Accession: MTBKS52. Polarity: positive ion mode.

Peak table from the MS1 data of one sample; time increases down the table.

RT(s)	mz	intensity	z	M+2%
84	257.953	1.4e1	-	-
84	141.019	2.2e1	-	-
85	404.960	1.1e1	-	-
85	307.036	1.3e1	-	-
85	373.944	1.2e1	-	-
86	104.054	3.2e1	-	-
86	277.035	2.9e1	-	-
86	128.953	2.7e1	-	-
86	113.963	2.3e1	-	-
87	130.965	1.9e1	-	-
88	123.056	1.3e1	-	-
88	134.044	1.2e1	-	-
88	308.099	1.5e1	-	-
89	443.958	5.2e1	-	-
89	170.019	4.1e1	-	-
89	123.010	3.6e1	-	-
89	187.022	3.5e1	-	-
89	466.979	2.4e1	-	-
89	364.058	1.5e1	-	-
89	256.942	1.2e1	-	-
89	123.007	4.7e1	-	-
89	431.030	3.9e1	-	-
89	148.060	2.6e1	-	-
89	454.984	1.7e1	-	-
89	363.544	1.3e1	-	-
90	405.980	5.1e1	-	-
90	247.132	3.9e1	-	-
90	643.164	2.3e1	-	-
90	544.139	2.0e1	-	-
90	674.173	1.8e1	-	-
90	436.992	1.5e1	-	-
90	189.125	3.0e1	-	-
90	187.107	2.5e1	-	-
91	409.025	5.6e1	-	-
91	147.029	5.0e1	-	-
91	175.025	4.3e1	-	-
91	442.982	3.8e1	-	-
91	407.030	2.9e1	-	-
91	874.934	2.8e1	-	-
91	335.943	2.6e1	-	-
91	406.144	2.6e1	-	-
91	395.994	1.2e1	-	-
91	230.988	4.8e1	-	-
91	323.087	2.0e1	-	-
91	423.001	1.7e1	-	-
91	189.040	1.6e1	-	-
91	289.973	1.2e1	-	-
92	263.956	3.8e1	-	-
92	287.978	2.5e1	-	-
92	104.107	1.2e1	-	-
93	346.118	2.1e1	-	-
93	247.047	1.7e1	-	-
93	188.093	2.5e1	-	-
95	256.128	3.1e1	-	-
96	130.049	3.8e1	-	-
96	153.039	1.5e1	-	-
98	211.967	3.3e1	-	-
100	141.960	5.6e1	-	-
100	128.949	2.7e1	-	-
101	117.935	1.4e1	-	-
101	145.932	1.4e1	-	-
103	166.059	2.9e1	-	-
103	322.587	1.7e1	-	-
103	114.969	1.5e1	-	-
104	182.081	2.1e1	-	-
104	121.064	2.1e1	-	-
106	130.970	2.4e1	-	-
106	143.957	2.0e1	-	-
106	117.941	1.4e1	-	-
107	111.032	1.2e1	-	-
107	113.968	2.2e1	-	-
107	643.155	2.0e1	-	-
108	141.960	5.5e1	-	-
109	117.937	2.0e1	-	-
110	538.123	2.8e1	-	-
110	130.049	5.5e1	-	-
110	323.079	4.3e1	-	-
110	697.085	1.3e1	-	-
111	514.117	3.6e1	-	-
111	635.189	3.3e1	-	-
111	688.111	1.8e1	-	-
111	696.069	1.4e1	-	-
111	130.968	3.0e1	-	-
112	143.959	1.3e1	-	-
112	229.155	5.6e1	-	-
113	145.016	1.3e1	-	-
113	205.034	4.2e1	-	-
113	275.018	1.8e1	-	-
113	667.082	1.5e1	-	-
113	334.035	1.4e1	-	-
114	298.570	3.2e1	-	-
114	241.152	4.5e1	-	-
114	119.049	3.7e1	-	-
114	814.251	3.2e1	-	-
114	409.081	2.3e1	-	-
114	275.560	2.0e1	-	-
114	243.045	1.6e1	-	-
115	189.957	5.0e1	-	-
115	269.157	4.2e1	-	-
115	217.951	3.0e1	-	-
116	259.043	5.6e1	-	-
116	245.032	3.1e1	-	-
116	159.030	1.3e1	-	-
116	142.052	1.2e1	-	-
117	145.016	1.4e1	-	-
118	322.088	1.6e1	-	-
120	121.067	2.0e1	-	-
121	241.156	3.8e1	-	-
121	219.136	2.7e1	-	-
121	139.019	1.2e1	-	-
122	117.935	1.3e1	-	-
123	116.071	2.8e1	-	-
123	116.069	1.6e1	-	-
124	133.105	5.7e1	-	-
124	284.105	5.4e1	-	-
126	114.974	1.6e1	-	-
126	307.082	1.3e1	-	-
127	111.023	1.7e1	-	-
128	128.952	4.2e1	-	-
128	186.958	2.3e1	-	-
129	184.062	1.9e1	-	-
129	275.113	1.9e1	-	-
132	186.959	2.3e1	-	-
133	568.132	5.3e1	-	-
134	113.965	5.9e1	-	-
134	173.075	1.6e1	-	-
136	111.019	1.6e1	-	-
137	130.968	5.4e1	-	-
137	323.066	1.4e1	-	-
141	112.957	1.4e1	-	-
141	286.137	1.2e1	-	-
141	189.120	1.2e1	-	-
142	162.023	1.3e1	-	-
144	114.969	1.6e1	-	-
144	217.155	3.0e1	-	-
144	179.053	2.1e1	-	-
145	128.953	4.0e1	-	-
145	318.164	1.7e1	-	-
146	111.022	1.6e1	-	-
148	186.957	2.7e1	-	-
148	112.962	1.4e1	-	-
150	141.962	3.6e1	-	-
150	114.968	1.3e1	-	-
153	171.030	1.2e1	-	-
154	103.054	3.6e1	-	-
154	149.060	3.3e1	-	-
154	131.048	5.7e1	1	-
154	107.051	1.5e1	-	-
156	114.969	1.5e1	-	-
156	141.958	4.6e1	-	-
157	452.166	1.7e1	-	-
157	145.933	1.4e1	-	-
158	434.162	3.4e1	-	-
158	206.043	1.2e1	-	-
158	159.967	1.2e1	-	-
160	169.051	1.9e1	-	-
160	195.121	1.2e1	-	-
161	155.038	2.0e1	-	-
161	281.152	4.9e1	-	-
163	128.950	3.2e1	-	-
164	141.958	4.7e1	-	-
166	186.963	2.0e1	-	-
167	111.984	1.2e1	-	-
171	128.954	4.2e1	-	-
172	158.006	1.6e1	-	-
172	128.949	4.2e1	-	-
172	233.150	3.9e1	-	-
173	115.963	1.3e1	-	-
174	189.125	1.4e1	-	-
175	363.163	3.8e1	-	-
176	128.953	4.9e1	-	-
176	145.935	1.5e1	-	-
176	360.202	1.4e1	-	-
178	243.132	2.0e1	-	-
179	111.987	1.4e1	-	-
179	141.960	4.4e1	-	-
180	261.133	1.3e1	-	-
181	112.961	1.2e1	-	-
182	757.166	2.1e1	1	-
182	139.025	1.3e1	-	-
182	239.148	1.1e1	-	-
183	298.099	4.9e1	-	-
187	229.154	3.0e1	-	-
189	115.964	1.2e1	-	-
190	186.958	2.4e1	-	-
191	886.208	1.3e1	-	-
192	141.958	3.5e1	-	-
193	130.070	1.4e1	-	-
193	146.061	3.4e1	-	-
196	237.128	2.2e1	-	-
198	743.208	1.3e1	-	-
199	141.961	3.7e1	-	-
199	338.087	3.3e1	-	-
200	283.170	1.4e1	-	-
201	171.070	1.5e1	-	-
201	115.967	1.3e1	-	-
201	261.144	3.0e1	-	-
201	111.986	1.3e1	-	-
202	573.243	2.1e1	-	-
202	158.000	1.3e1	-	-
